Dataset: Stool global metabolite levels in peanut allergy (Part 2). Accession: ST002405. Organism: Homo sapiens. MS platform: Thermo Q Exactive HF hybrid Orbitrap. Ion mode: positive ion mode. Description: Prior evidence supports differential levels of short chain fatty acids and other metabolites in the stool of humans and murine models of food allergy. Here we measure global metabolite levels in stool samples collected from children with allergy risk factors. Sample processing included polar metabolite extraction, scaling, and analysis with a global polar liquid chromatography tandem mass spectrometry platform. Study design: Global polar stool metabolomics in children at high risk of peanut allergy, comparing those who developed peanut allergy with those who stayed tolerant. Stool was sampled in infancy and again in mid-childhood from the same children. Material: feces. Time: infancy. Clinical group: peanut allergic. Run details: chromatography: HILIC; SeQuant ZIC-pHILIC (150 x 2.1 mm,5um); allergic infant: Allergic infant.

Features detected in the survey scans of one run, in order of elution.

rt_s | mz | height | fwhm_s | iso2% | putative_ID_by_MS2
9 | 235.181 | 3.0e7 | 8 | - |
9 | 83.061 | 1.8e6 | 11 | - |
13 | 100.076 | 2.0e6 | 18 | - |
14 | 114.092 | 2.1e6 | 152 | - |
37 | 80.050 | 3.2e6 | 183 | - |
138 | 128.954 | 2.3e6 | 148 | - |
138 | 144.982 | 1.5e6 | 156 | 43 |
151 | 89.108 | 1.9e6 | 151 | - |
156 | 212.095 | 5.2e6 | 110 | 2 |
168 | 371.316 | 4.9e6 | 14 | 1 |
168 | 388.343 | 3.3e6 | 12 | 1 |
174 | 174.128 | 1.2e6 | 14 | - | 2,2,4-Trimethyl-1,2-dihydroquinoline, C12H15N [M+H]+
175 | 412.064 | 1.2e6 | 12 | - |
175 | 295.228 | 1.1e6 | 11 | - | C18H31O3+
177 | 496.365 | 2.3e6 | 15 | - |
179 | 223.097 | 7.9e6 | 12 | - |
179 | 177.055 | 3.3e6 | 12 | - |
179 | 387.181 | 2.5e6 | 13 | - | C22H27O6+
179 | 332.280 | 1.8e6 | 14 | - | C18H38NO4+
179 | 149.024 | 1.4e6 | 10 | - |
181 | 404.207 | 1.4e7 | 15 | 1 | C22H30NO6+
183 | 294.171 | 1.1e6 | 14 | - | C16H24NO4+
183 | 232.170 | 1.1e6 | 14 | - | C15H22NO+
184 | 426.079 | 1.3e7 | 12 | 3 |
186 | 396.069 | 1.1e7 | 12 | 3 |
186 | 300.160 | 9.2e6 | 13 | 1 | C18H22NO3+
186 | 319.191 | 1.5e6 | 12 | - |
188 | 199.181 | 1.7e6 | 10 | - | C11H23N2O+
189 | 760.462 | 1.1e6 | 21 | - |
191 | 420.229 | 3.9e6 | 12 | - |
191 | 225.196 | 3.9e6 | 12 | - |
191 | 378.112 | 3.5e6 | 14 | - |
191 | 672.411 | 1.8e6 | 20 | - |
191 | 694.424 | 1.7e6 | 19 | - |
191 | 187.127 | 1.7e6 | 10 | - |
191 | 650.397 | 1.3e6 | 27 | - |
191 | 716.436 | 1.3e6 | 23 | - |
191 | 229.137 | 1.2e6 | 14 | - |
191 | 738.449 | 1.1e6 | 27 | - |
193 | 330.127 | 5.7e6 | 14 | 3 | Ufiprazole, C17H19N3O2S [M+H]+
